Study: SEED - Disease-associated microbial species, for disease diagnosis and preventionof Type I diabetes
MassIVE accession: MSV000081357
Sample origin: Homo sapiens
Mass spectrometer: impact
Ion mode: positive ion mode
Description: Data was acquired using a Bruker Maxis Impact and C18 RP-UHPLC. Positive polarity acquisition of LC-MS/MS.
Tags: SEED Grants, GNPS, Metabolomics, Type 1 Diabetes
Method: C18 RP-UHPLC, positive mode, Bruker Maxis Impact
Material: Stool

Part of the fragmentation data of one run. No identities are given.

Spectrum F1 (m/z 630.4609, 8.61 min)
117.093	42
149.062	100
175.135	34
317.178	29
331.213	23
389.259	28
447.298	36
593.397	29
626.929	22
627.351	24
627.456	93
628.416	36
628.457	56
630.469	59

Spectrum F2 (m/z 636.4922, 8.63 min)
117.093	85
157.107	23
175.135	58
233.182	23
313.205	25
365.346	25
389.264	41
447.302	59
505.346	49
563.394	32
593.395	27
621.431	33
633.447	100
634.444	75

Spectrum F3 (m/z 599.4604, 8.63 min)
135.120	4
149.135	3
261.137	45
262.138	3
301.148	3
321.249	4
365.143	3
425.347	3
427.339	3
574.403	3
596.435	8
597.405	51
597.906	20
599.460	100

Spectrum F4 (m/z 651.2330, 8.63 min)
337.112	100
338.116	25
648.441	12
649.450	17

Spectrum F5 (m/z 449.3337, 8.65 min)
107.084	3
119.085	4
446.320	8
447.320	13
447.465	4
449.333	100

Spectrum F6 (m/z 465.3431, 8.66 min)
133.105	6
139.079	7
177.094	8
445.372	5
447.336	9
448.330	5
463.260	5
463.334	19
465.343	100

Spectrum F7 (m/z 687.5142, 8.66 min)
125.097	2
133.092	2
171.104	3
227.134	3
305.163	2
349.190	19
351.079	2
397.222	2
481.360	2
529.376	2
684.460	7
684.536	7
685.490	27
687.516	100

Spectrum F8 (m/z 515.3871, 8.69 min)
149.098	5
173.081	6
321.248	14
477.354	7
512.348	6
512.411	19
513.375	40
513.476	6
515.382	100

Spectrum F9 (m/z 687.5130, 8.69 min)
133.088	2
153.095	2
293.219	2
349.189	14
505.353	2
575.376	2
617.460	2
671.477	2
684.399	4
684.476	6
685.493	32
685.989	2
687.518	100

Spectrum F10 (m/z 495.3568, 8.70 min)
90.979	4
107.087	5
114.060	4
121.102	4
149.061	5
158.965	6
477.344	8
478.348	8
492.392	6
492.467	6
493.275	7
493.333	13
493.366	14
495.355	100

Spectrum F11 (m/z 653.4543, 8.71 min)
133.088	4
337.111	100
338.115	16
465.341	4
650.449	5
651.350	5
651.455	10
653.451	41

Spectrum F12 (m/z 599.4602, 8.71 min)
101.062	5
107.087	3
149.137	3
261.136	28
283.157	4
301.181	3
303.167	3
365.146	4
425.353	7
485.366	3
596.429	4
597.441	41
597.893	3
599.460	100
